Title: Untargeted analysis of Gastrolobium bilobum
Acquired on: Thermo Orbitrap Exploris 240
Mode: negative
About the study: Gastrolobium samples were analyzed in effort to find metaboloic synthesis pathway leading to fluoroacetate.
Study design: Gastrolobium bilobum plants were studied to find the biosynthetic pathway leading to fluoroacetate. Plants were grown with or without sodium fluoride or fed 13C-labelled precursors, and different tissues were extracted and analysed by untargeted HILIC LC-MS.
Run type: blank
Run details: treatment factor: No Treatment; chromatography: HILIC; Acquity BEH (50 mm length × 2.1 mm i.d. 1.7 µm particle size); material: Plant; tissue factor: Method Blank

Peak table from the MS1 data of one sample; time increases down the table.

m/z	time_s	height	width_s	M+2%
605.3567	11	7.5e4	1	-
487.2484	11	6.8e4	1	-
391.2004	11	6.7e4	1	-
481.3134	11	5.9e4	1	-
315.1451	11	5.8e4	1	-
417.2249	11	5.4e4	1	-
267.9530	11	5.4e4	2	-
285.1344	11	5.3e4	2	-
325.1293	11	4.3e4	1	-
271.2280	11	4.3e4	1	-
449.2796	11	1.6e5	1	-
499.1715	11	1.5e5	1	-
406.3094	11	1.5e5	1	-
422.3043	11	1.3e5	1	-
401.2655	11	1.3e5	1	-
255.1603	11	7.6e4	1	-
253.1446	11	7.2e4	1	-
197.0205	11	6.5e4	1	-
312.1512	11	5.6e4	1	-
299.1498	11	5.2e4	1	-
355.2241	11	5.1e4	1	-
424.3014	11	4.9e4	1	-
295.1551	11	4.7e4	1	-
121.0295	11	4.5e4	1	-
327.1448	11	4.2e4	1	-
452.2777	11	4.2e4	3	-
163.9857	11	3.9e4	4	-
310.1540	11	1.7e5	1	-
421.2923	11	1.1e5	1	-
344.9791	11	1.0e5	9	-
492.2927	11	9.2e4	1	-
203.1037	11	7.6e4	1	-
641.5106	11	6.8e4	1	-
245.0666	11	5.8e4	1	-
213.1494	11	2.7e4	1	-
269.1395	12	2.1e5	1	-
356.1715	12	1.3e5	1	-
532.3603	12	1.1e5	1	-
316.1877	12	1.0e5	1	-
515.3700	12	8.6e4	1	-
462.3081	12	7.2e4	1	-
407.1690	12	6.9e4	1	-
287.0862	12	6.6e4	1	-
415.3256	12	6.2e4	1	-
299.1978	12	5.9e4	1	-
51.4784	12	4.0e4	1	-
403.1811	12	4.0e4	1	-
227.0583	12	7.7e4	1	-
171.8314	12	6.8e4	1	-
254.1763	12	6.4e4	2	-
209.0698	12	5.5e4	1	-
119.9470	12	4.7e4	5	-
347.1827	12	4.0e4	1	-
328.2130	12	3.9e4	1	-
162.9869	12	3.8e4	2	-
217.1193	12	3.5e4	6	-
79.0176	12	3.3e4	6	-
450.2622	12	3.1e4	1	-
483.1623	12	1.7e5	1	-
407.2531	12	1.6e5	1	-
439.1904	12	1.4e5	1	-
302.1975	12	1.4e5	1	-
477.2818	12	1.2e5	2	-
195.0663	12	1.1e5	1	-
479.2972	12	1.1e5	2	-
485.1958	12	1.0e5	1	-
458.2397	12	8.8e4	1	-
406.1805	12	8.3e4	1	-
456.1433	12	7.7e4	1	-
345.2033	12	6.3e4	1	-
424.2441	12	5.4e4	1	-
303.1457	12	2.7e4	1	-
392.2572	12	2.7e4	1	-
475.0716	12	2.0e5	1	-
333.1668	12	1.7e5	1	-
303.1561	12	1.7e5	1	-
473.0735	12	1.4e5	1	-
320.1463	12	1.1e5	1	-
240.1607	12	9.0e4	2	-
321.2106	12	7.7e4	1	-
135.9710	12	6.9e4	1	-
335.1826	12	6.5e4	1	-
316.1770	12	5.6e4	1	-
319.1876	12	1.0e5	2	-
439.1525	12	7.7e4	1	-
458.2723	12	5.9e4	1	-
227.0541	12	5.3e4	1	-
311.1506	12	4.4e4	1	-
307.1955	12	4.3e4	1	-
361.1981	12	4.2e4	2	-
403.2464	12	3.7e4	1	-
304.1768	12	3.2e4	1	-
495.2567	12	2.1e5	1	35
227.1289	12	2.0e5	1	-
51.0315	12	1.8e5	1	-
527.2674	12	1.6e5	1	-
435.2714	12	1.2e5	2	-
330.0920	12	1.1e5	1	-
98.0247	12	1.1e5	1	-
199.0612	12	8.9e4	1	-
